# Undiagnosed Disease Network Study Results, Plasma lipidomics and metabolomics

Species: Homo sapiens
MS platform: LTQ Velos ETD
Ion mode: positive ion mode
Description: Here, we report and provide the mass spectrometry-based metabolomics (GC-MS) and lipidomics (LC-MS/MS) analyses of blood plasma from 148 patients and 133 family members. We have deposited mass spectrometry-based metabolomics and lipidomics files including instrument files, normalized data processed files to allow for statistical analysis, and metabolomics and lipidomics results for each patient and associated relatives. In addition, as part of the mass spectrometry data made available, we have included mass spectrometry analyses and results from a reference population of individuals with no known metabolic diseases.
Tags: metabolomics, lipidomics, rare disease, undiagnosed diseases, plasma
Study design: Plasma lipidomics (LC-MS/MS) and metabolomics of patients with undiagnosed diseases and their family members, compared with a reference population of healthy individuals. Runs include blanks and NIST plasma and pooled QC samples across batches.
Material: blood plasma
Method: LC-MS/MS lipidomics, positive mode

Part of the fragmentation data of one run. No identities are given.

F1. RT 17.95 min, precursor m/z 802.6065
619.6149=0.06;
742.5804=0.16;
743.5947=0.53;
744.6611=1.00

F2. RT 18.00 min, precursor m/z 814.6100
184.0737=0.99;
279.9501=0.05;
341.3057=0.04;
629.5506=1.00;
673.5206=0.16;
755.4907=0.05

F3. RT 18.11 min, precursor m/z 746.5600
184.0765=1.00;
185.0484=0.22;
186.0596=0.07;
362.2786=0.23;
621.6232=0.13;
622.5715=0.61;
686.6758=0.10;
687.5655=0.28;
728.6863=0.09;
729.6735=0.12

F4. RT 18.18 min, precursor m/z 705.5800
184.0736=1.00;
185.0771=0.27;
186.0780=0.11

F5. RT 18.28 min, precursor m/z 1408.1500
703.7406=0.88;
704.6248=1.00;
705.5803=0.18;
718.6683=0.04;
886.7725=0.60;
887.7021=0.81;
888.6396=0.20

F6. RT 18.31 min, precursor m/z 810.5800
125.0000=0.05;
184.0737=1.00;
185.0773=0.31;
186.0780=0.22

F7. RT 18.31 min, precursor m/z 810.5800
184.0233=1.00;
185.0570=0.35;
186.0531=0.22

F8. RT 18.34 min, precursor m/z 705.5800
184.0735=1.00;
185.0770=0.27;
186.0777=0.10

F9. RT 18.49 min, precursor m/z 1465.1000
732.6687=1.00;
733.6113=0.71;
746.6603=0.15;
747.6605=0.11;
915.7079=0.05;
916.7026=0.05

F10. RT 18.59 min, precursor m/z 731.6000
184.0735=1.00;
185.0770=0.25;
186.0778=0.10

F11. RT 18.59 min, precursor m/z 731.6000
184.1014=1.00;
185.0716=0.29;
186.1445=0.10;
682.2935=0.05;
713.6198=0.21

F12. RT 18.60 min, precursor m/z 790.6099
184.0278=0.41;
661.7334=0.04;
730.5876=0.19;
731.5851=0.11;
732.5964=1.00

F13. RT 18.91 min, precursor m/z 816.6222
184.2070=0.11;
631.7480=0.15;
675.6899=0.10;
757.7073=0.05;
758.7100=1.00

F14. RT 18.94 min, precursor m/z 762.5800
124.9997=0.05;
184.0736=1.00;
185.0772=0.44;
186.0779=0.49;
187.0813=0.11

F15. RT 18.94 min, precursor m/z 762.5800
184.0728=1.00;
185.0632=0.47;
186.0907=0.55;
187.1557=0.11

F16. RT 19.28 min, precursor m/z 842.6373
146.9819=0.32;
184.0737=0.24;
637.5214=0.17;
659.5023=1.00;
783.4907=0.16

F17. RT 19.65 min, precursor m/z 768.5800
184.0523=1.00;
185.0314=0.18;
526.3606=0.04;
527.3328=0.08

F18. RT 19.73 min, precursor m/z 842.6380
184.0856=0.16;
528.4031=0.05;
657.6611=0.08;
701.7420=0.05;
782.7073=0.14;
783.6568=0.75;
784.6690=1.00;
842.6490=0.21

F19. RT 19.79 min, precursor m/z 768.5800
184.0729=1.00;
185.0462=0.20;
186.0545=0.05;
527.3729=0.07;
587.6661=0.06;
709.5641=0.12

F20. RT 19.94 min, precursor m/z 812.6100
184.0734=1.00;
185.0356=0.17;
752.5544=0.23;
753.5381=0.09;
812.6016=0.07

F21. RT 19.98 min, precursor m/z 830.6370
112.9940=0.05;
146.9819=0.27;
162.9566=0.07;
184.0737=0.58;
625.5046=0.06;
646.5527=0.10;
647.5648=1.00;
731.4814=0.05;
771.5598=0.26;
777.0850=0.06

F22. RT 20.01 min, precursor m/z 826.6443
104.9240=0.06;
150.9335=0.06;
184.0737=1.00;
318.9226=0.06;
417.8917=0.06;
637.5359=0.07;
656.5632=0.06;
711.4481=0.06;
779.0907=0.06;
798.1732=0.06

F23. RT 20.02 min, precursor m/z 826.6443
462.2642=0.22;
464.4409=0.14;
520.4257=0.11;
552.6069=0.11;
643.6136=0.11;
766.8293=0.29;
767.7032=1.00;
768.6685=0.33;
809.0029=0.14;
809.7389=0.16

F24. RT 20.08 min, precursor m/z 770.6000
184.0827=1.00;
185.0559=0.19;
186.0621=0.05

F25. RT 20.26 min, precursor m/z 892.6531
760.7826=0.14;
761.7311=0.73;
834.6921=1.00

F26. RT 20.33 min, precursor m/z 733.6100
184.0932=1.00;
185.0545=0.26;
186.0398=0.10;
715.6837=0.17

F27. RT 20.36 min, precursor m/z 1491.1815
731.6473=0.52;
732.6614=0.42;
760.6458=0.72;
761.6290=0.61;
774.6582=0.10;
775.6548=0.08;
943.7076=1.00;
944.6814=0.97

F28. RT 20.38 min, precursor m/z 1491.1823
731.6737=0.49;
760.6798=0.71;
774.6554=0.09;
943.6885=1.00

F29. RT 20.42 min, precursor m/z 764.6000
184.0477=1.00;
185.0574=0.50;
186.0253=0.51;
187.0381=0.12;
637.0657=0.08

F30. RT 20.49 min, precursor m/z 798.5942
184.0984=0.63;
739.5588=1.00

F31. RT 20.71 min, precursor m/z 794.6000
184.0624=0.84;
651.6218=0.13;
652.6619=1.00;
653.6205=0.80;
734.6021=0.11;
735.6768=0.04

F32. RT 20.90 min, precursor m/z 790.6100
124.9999=0.04;
184.0736=1.00;
185.0772=0.39;
186.0780=0.37;
187.0814=0.08

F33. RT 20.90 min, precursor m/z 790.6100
184.1143=1.00;
185.0546=0.42;
186.0650=0.41;
187.0479=0.10

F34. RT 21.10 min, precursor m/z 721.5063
184.0736=1.00;
185.0772=0.23;
186.0773=0.10;
280.3006=0.16

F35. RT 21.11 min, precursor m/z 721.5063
184.1395=1.00;
185.2250=0.19;
281.9239=0.05;
575.8522=0.09;
596.7115=0.04;
597.7205=0.26;
643.8549=0.04;
663.7389=0.12;
686.9742=0.05;
703.8914=0.04

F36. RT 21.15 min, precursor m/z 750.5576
184.0175=1.00;
185.0139=0.17;
364.2374=0.08;
390.2662=0.10;
392.3297=0.16;
625.5687=0.50;
626.5804=0.39;
663.5142=0.11;
706.5452=0.05;
732.5143=0.06

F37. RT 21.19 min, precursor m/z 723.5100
184.1328=0.31;
185.1571=0.18;
576.7068=0.16;
598.9359=0.28;
599.6746=0.83;
625.6092=0.46;
663.4484=0.86;
664.5106=1.00;
705.6592=0.43;
706.5608=0.25

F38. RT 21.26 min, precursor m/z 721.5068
184.0736=1.00;
185.0773=0.23;
186.0778=0.13

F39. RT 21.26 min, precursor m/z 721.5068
184.0632=1.00;
185.1059=0.23;
186.0851=0.11

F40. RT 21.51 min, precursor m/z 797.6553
184.0435=1.00;
185.0270=0.05;
737.5942=0.08;
738.6210=0.06;
779.6968=0.14

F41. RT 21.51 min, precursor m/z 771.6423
184.1071=1.00;
711.6643=0.14;
753.7432=0.13

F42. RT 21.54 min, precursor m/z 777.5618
385.3231=0.18;
386.3218=0.30;
387.2898=0.18;
389.4163=0.08;
390.3349=0.21;
392.3207=0.76;
393.3087=1.00;
394.3305=0.43;
759.6395=0.19;
760.6804=0.41

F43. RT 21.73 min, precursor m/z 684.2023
149.0451=0.32;
221.0847=0.49;
225.0434=0.32;
281.0514=0.18;
285.0100=0.19;
341.0183=1.00;
355.0707=0.71;
359.0290=0.89;
400.9854=0.18;
429.0892=0.42

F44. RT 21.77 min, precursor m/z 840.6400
184.0529=1.00;
185.0367=0.18

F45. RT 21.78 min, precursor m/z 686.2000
149.0451=0.65;
221.0848=0.72;
341.0183=0.97;
342.0188=0.62;
343.0158=1.00;
355.0704=0.63;
357.0680=0.66;
359.0290=0.85;
360.0296=0.52;
361.0264=0.94

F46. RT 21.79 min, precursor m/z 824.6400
184.0606=1.00;
185.0376=0.19;
186.0402=0.06;
640.6533=0.04;
641.6517=0.07;
681.9532=0.09;
682.5915=0.04;
764.6489=0.24;
765.6194=0.49;
781.6887=0.08

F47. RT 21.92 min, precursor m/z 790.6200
184.1150=1.00;
185.0203=0.17;
747.4912=0.10

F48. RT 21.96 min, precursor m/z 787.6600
184.0735=1.00;
185.0474=0.23;
186.0590=0.07;
769.8094=0.22

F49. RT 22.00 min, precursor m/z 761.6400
184.0698=1.00;
185.0709=0.27;
186.1384=0.13;
743.7095=0.16

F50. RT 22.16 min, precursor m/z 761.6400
184.0289=1.00;
185.0772=0.27;
186.0478=0.12;
742.7337=0.05;
743.7575=0.18

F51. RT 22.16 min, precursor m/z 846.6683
146.9817=0.14;
184.0736=1.00;
315.9767=0.06;
435.2434=0.07;
550.9658=0.07;
663.5697=0.13;
702.4315=0.07;
715.2168=0.07;
766.3315=0.07;
787.5530=0.11

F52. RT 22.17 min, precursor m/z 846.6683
661.6817=0.19;
787.6934=0.46;
788.7141=1.00;
816.1999=0.16;
816.8916=0.12;
828.9804=0.05

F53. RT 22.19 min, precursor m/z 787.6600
184.0462=1.00;
185.0412=0.26;
186.0749=0.09;
769.7990=0.18

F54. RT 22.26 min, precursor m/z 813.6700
184.0668=1.00;
185.0796=0.21;
794.7147=0.18;
795.7460=0.13

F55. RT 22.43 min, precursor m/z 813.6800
184.0593=1.00;
185.0426=0.23;
186.1274=0.06;
753.8569=0.09;
794.6784=0.10;
795.7721=0.23

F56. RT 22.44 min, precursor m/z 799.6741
184.0426=1.00;
739.6619=0.05;
740.5938=0.08;
781.6694=0.15

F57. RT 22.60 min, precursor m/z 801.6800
184.0558=1.00;
185.0163=0.15;
782.7289=0.19;
783.7148=0.08

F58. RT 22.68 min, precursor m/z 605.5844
299.2952=0.61;
346.4092=0.52;
569.7427=0.04;
570.6553=0.64;
587.9611=0.12;
588.6617=1.00

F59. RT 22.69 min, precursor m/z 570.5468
123.1306=0.10;
135.1381=0.15;
137.1503=0.10;
149.1527=0.11;
225.2673=0.93;
254.3204=0.44;
299.2844=1.00;
328.3976=0.41;
496.5956=0.15;
553.5762=0.22

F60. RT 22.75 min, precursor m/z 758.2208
149.0453=0.56;
184.0738=1.00;
221.0850=0.41;
225.0436=0.27;
281.0517=0.86;
299.0625=0.73;
341.0188=0.58;
355.0710=0.41;
359.0294=0.56;
415.0378=0.54

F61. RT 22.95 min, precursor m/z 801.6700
184.1006=1.00;
185.0721=0.16;
782.7678=0.14;
783.8631=0.09

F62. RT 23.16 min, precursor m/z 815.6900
184.0779=1.00;
185.0786=0.27;
186.0909=0.09;
797.8351=0.28

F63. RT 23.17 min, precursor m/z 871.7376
633.4534=0.08;
687.7213=0.10;
688.7579=1.00;
689.7778=0.08;
748.7638=0.07;
812.7283=0.81;
813.7667=0.42;
835.8622=0.05;
836.7967=0.05;
853.8365=0.24

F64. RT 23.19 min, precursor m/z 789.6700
184.1117=1.00;
185.0438=0.17;
770.7581=0.17;
771.7603=0.06

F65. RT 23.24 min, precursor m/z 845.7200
184.0534=0.17;
531.0705=0.13;
630.8122=0.17;
631.8058=0.16;
684.7764=1.00;
787.8036=0.55;
817.5468=0.20;
828.8234=0.33;
837.5579=0.87;
838.3376=0.22

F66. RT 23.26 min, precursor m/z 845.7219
184.1205=0.50;
530.4316=0.57;
607.5198=0.57;
630.7697=0.38;
662.6232=0.25;
786.8246=0.31;
816.4584=1.00;
827.7837=0.71;
836.4836=0.97;
837.3898=0.51

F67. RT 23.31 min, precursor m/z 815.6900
184.0768=1.00;
185.0569=0.24;
186.0602=0.09;
797.7834=0.25;
806.6472=0.05

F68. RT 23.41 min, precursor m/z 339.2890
81.0633=0.13;
95.1128=0.21;
97.0771=0.14;
109.0961=0.18;
121.0630=0.17;
135.1092=0.25;
149.1447=0.18;
163.1468=0.13;
247.2198=0.62;
265.2663=1.00

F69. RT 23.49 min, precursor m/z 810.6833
146.9820=0.23;
184.0736=0.83;
262.2530=0.04;
263.2574=0.05;
626.5847=0.92;
627.5894=1.00;
750.5784=0.40;
751.5820=0.48

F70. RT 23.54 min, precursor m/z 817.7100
184.0692=1.00;
185.0616=0.28;
186.0724=0.11;
761.7844=0.05;
788.7676=0.04;
799.8503=0.14

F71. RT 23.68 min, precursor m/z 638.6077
283.2811=0.67;
311.3340=0.76;
356.3779=0.04;
620.5917=0.03;
638.6032=1.00

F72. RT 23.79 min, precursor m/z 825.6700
146.9821=0.09;
640.6016=0.11;
641.6053=0.48;
642.6082=0.72;
765.5978=0.48;
766.5997=1.00;
825.6755=0.26

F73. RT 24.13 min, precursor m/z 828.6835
184.0429=1.00;
768.7454=0.15;
769.7504=0.06;
798.5576=0.06;
799.4411=0.15

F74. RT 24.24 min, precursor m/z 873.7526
635.5665=0.96;
690.7712=0.68;
814.1472=0.49;
814.8226=0.60;
815.8569=0.42;
837.8278=0.69;
838.8955=1.00;
855.0789=0.78;
856.0009=0.98;
856.8427=0.97

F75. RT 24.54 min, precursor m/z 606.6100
236.2379=0.79;
237.2413=0.70;
254.2486=0.16;
264.2693=0.92;
265.2725=1.00;
266.2854=0.43;
282.2799=0.21;
283.2833=0.22;
340.3582=0.19;
588.6082=0.26

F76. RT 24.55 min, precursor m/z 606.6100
236.2564=0.19;
237.2659=0.16;
264.3281=0.25;
265.2849=0.24;
266.2711=0.11;
575.6625=0.13;
576.6375=0.05;
587.6501=1.00;
588.6022=0.61

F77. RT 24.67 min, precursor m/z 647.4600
347.1784=0.02;
385.2308=0.01;
403.2413=0.01;
441.2935=0.10;
442.2968=0.03;
591.3986=0.02;
592.4026=0.01;
647.4609=1.00

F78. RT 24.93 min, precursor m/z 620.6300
250.2540=0.29;
251.2572=0.26;
252.2708=0.11;
253.2729=0.12;
264.2694=0.98;
265.2726=1.00;
266.2844=0.18;
282.2800=0.23;
283.2835=0.23;
602.6246=0.16

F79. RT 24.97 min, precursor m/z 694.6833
309.2710=0.43;
311.3001=0.53;
385.3680=0.07;
618.6368=0.07;
634.3748=0.10;
636.6214=0.25;
658.5330=0.08;
676.7093=1.00;
677.5209=0.24;
685.8209=0.09

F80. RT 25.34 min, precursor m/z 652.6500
133.0861=0.27;
177.1129=0.09;
280.3013=0.08;
283.2643=0.17;
284.2944=0.08;
286.2743=0.11;
297.2794=0.98;
298.3111=0.17;
311.2948=0.90;
634.6515=1.00

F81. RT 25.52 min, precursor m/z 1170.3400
869.9991=0.18;
982.2531=0.31;
994.2211=0.23;
1082.1639=0.27;
1085.5304=0.19;
1110.9524=0.46;
1112.2625=0.26;
1126.1465=0.20;
1152.1151=1.00;
1153.0216=0.31

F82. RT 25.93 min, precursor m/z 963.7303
291.2680=0.23;
347.2955=0.15;
655.5894=1.00;
945.8521=0.24

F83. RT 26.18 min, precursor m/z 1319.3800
930.8525=0.47;
1001.5061=0.62;
1260.2483=0.45;
1261.1426=1.00;
1275.0347=0.54;
1282.4480=0.46;
1283.3896=0.80;
1287.1765=0.49;
1288.6857=0.44;
1301.4086=0.90

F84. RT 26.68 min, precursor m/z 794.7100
495.5130=0.57;
496.5099=1.00;
497.4939=0.58;
520.5123=0.53;
521.4934=0.48;
522.4976=0.37;
548.5140=0.58;
549.5423=0.47;
576.5765=0.53;
577.5551=0.48

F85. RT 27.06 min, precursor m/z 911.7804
291.2322=1.00;
869.6062=0.31

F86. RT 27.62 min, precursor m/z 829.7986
95.0854=0.07;
109.1011=0.05;
225.2217=0.12;
272.2967=0.07;
523.4730=0.46;
570.5480=1.00

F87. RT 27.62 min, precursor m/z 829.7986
523.5804=0.45;
524.4615=0.13;
570.6508=1.00;
571.4108=0.34;
812.8079=0.07

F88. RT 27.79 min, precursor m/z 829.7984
95.0854=0.08;
109.1013=0.04;
225.2219=0.10;
272.2971=0.08;
523.4732=0.45;
570.5483=1.00

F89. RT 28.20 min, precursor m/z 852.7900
551.6287=0.22;
552.6407=0.62;
553.6039=0.61;
577.6648=0.26;
578.6661=0.94;
579.6295=1.00;
835.9708=0.17

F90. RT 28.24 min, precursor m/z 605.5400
265.3307=1.00;
266.3228=0.83;
267.2877=0.09;
321.3719=0.18;
322.3787=0.19;
339.3858=0.19;
340.3829=0.26;
341.3918=0.06;
530.6097=0.28;
548.5775=0.08

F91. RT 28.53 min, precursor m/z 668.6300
311.3401=0.29;
369.4055=0.38;
370.4462=1.00;
650.6688=0.18;
651.7294=0.09

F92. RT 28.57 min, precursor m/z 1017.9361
369.3924=1.00;
493.5258=0.09;
565.6003=0.08;
647.6865=0.29;
649.7029=0.60;
729.8621=0.04

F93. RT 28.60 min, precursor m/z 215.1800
105.1257=0.23;
119.1173=0.43;
121.0891=0.38;
133.1295=0.86;
135.1100=0.20;
145.0751=0.45;
147.0810=0.17;
159.1703=1.00;
173.2036=0.49;
187.1454=0.77

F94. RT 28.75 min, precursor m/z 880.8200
577.7359=0.36;
578.7094=0.93;
579.6375=0.85;
580.5695=0.91;
581.5370=0.49;
605.7997=0.46;
606.6518=1.00;
607.5540=0.68;
862.8543=0.12;
863.8637=0.15

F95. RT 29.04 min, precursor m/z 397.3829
135.1547=0.29;
161.1590=0.32;
189.1706=0.27;
203.1795=0.29;
243.2294=0.46;
257.2346=0.39;
261.2795=0.30;
287.2690=0.25;
315.3107=0.27;
397.3882=1.00

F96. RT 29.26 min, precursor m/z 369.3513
135.1029=0.29;
161.1433=0.36;
189.1576=0.25;
203.1906=0.28;
233.2409=0.32;
243.2043=0.51;
257.2387=0.32;
259.2394=0.28;
287.2698=0.30;
369.3559=1.00

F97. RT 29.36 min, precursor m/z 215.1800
105.0822=0.23;
119.0882=0.46;
131.1451=0.15;
133.1157=0.87;
135.1693=0.27;
145.0938=0.46;
159.1559=1.00;
173.2195=0.64;
187.2047=0.81;
215.1827=0.92

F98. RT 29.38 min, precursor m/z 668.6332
283.3099=0.38;
311.3555=0.48;
369.4299=1.00;
650.6368=0.14;
651.7543=0.06;
668.6397=0.64

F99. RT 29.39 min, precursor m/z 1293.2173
1039.8005=0.36;
1041.0175=0.50;
1041.9551=0.80;
1059.7502=1.00;
1081.9655=0.30;
1112.0437=0.24;
1234.2543=0.65;
1249.8451=0.35;
1275.9343=0.65;
1276.8512=0.24

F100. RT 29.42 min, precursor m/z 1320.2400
912.9164=0.19;
1069.2952=0.18;
1165.7717=0.18;
1202.3862=0.18;
1260.3917=0.19;
1261.3835=0.25;
1266.8665=0.23;
1274.4827=0.25;
1301.2773=0.23;
1302.2935=1.00

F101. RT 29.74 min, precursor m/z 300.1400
199.1454=0.30;
200.1611=0.35;
225.1407=0.06;
226.1809=0.06;
240.1733=0.24;
254.2536=0.08;
256.2177=0.07;
264.2971=0.11;
282.2108=1.00;
283.2459=0.88

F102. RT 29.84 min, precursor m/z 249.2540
118.1583=0.29;
132.1720=1.00;
231.1947=0.10

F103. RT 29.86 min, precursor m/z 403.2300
283.2639=1.00;
284.2672=0.21;
384.2288=0.05

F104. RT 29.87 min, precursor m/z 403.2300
283.2947=1.00;
284.2938=0.32;
329.1654=0.26;
343.2584=0.04;
385.3118=0.16

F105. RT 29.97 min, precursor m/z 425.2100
281.2341=0.15;
295.1497=0.16;
337.1916=0.15;
351.2518=0.12;
365.2130=1.00;
367.2340=0.18;
381.3147=0.10;
406.3416=0.17;
407.2876=0.75;
408.2900=0.30

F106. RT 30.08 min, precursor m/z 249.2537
118.1285=0.31;
132.1342=1.00;
231.1613=0.10

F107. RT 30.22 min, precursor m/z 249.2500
118.0848=0.27;
132.1126=1.00;
231.1165=0.10

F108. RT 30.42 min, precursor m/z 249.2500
118.1113=0.29;
132.1100=1.00;
231.1769=0.11

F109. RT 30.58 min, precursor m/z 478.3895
391.3579=0.06;
393.1669=0.06;
418.2703=0.10;
419.2676=0.13;
420.2440=0.08;
421.3604=0.05;
443.3520=0.09;
460.4513=0.37;
461.3367=0.35;
478.3935=1.00

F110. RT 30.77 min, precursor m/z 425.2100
267.1838=0.09;
295.1904=0.17;
337.2583=0.14;
351.2541=0.12;
365.2099=1.00;
367.1998=0.19;
381.0758=0.10;
389.3796=0.10;
407.3427=0.75;
408.3158=0.24

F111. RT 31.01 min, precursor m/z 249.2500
118.0974=0.27;
132.1052=1.00;
231.1122=0.12

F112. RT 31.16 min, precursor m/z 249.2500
118.1395=0.28;
132.1537=1.00;
231.1504=0.13

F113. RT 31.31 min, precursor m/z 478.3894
418.2068=0.16;
419.1959=0.15;
420.1896=0.07;
421.1508=0.10;
434.2350=0.06;
442.4765=0.07;
443.2929=0.12;
460.4360=0.43;
461.3926=0.49;
478.3942=1.00

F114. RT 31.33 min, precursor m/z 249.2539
118.1331=0.25;
132.1069=1.00;
231.1468=0.10

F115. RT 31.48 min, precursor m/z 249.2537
118.1359=0.30;
132.0940=1.00;
231.1306=0.11

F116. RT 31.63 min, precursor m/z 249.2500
118.1220=0.28;
132.1432=1.00;
231.1763=0.11

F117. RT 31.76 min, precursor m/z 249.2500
118.1218=0.26;
132.1307=1.00;
231.1322=0.11

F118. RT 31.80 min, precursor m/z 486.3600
97.9325=0.74;
110.9773=0.90;
119.1569=0.84;
122.0854=0.80;
255.2303=1.00;
296.9236=0.81;
355.8303=0.87;
427.3295=0.79;
464.0964=0.80
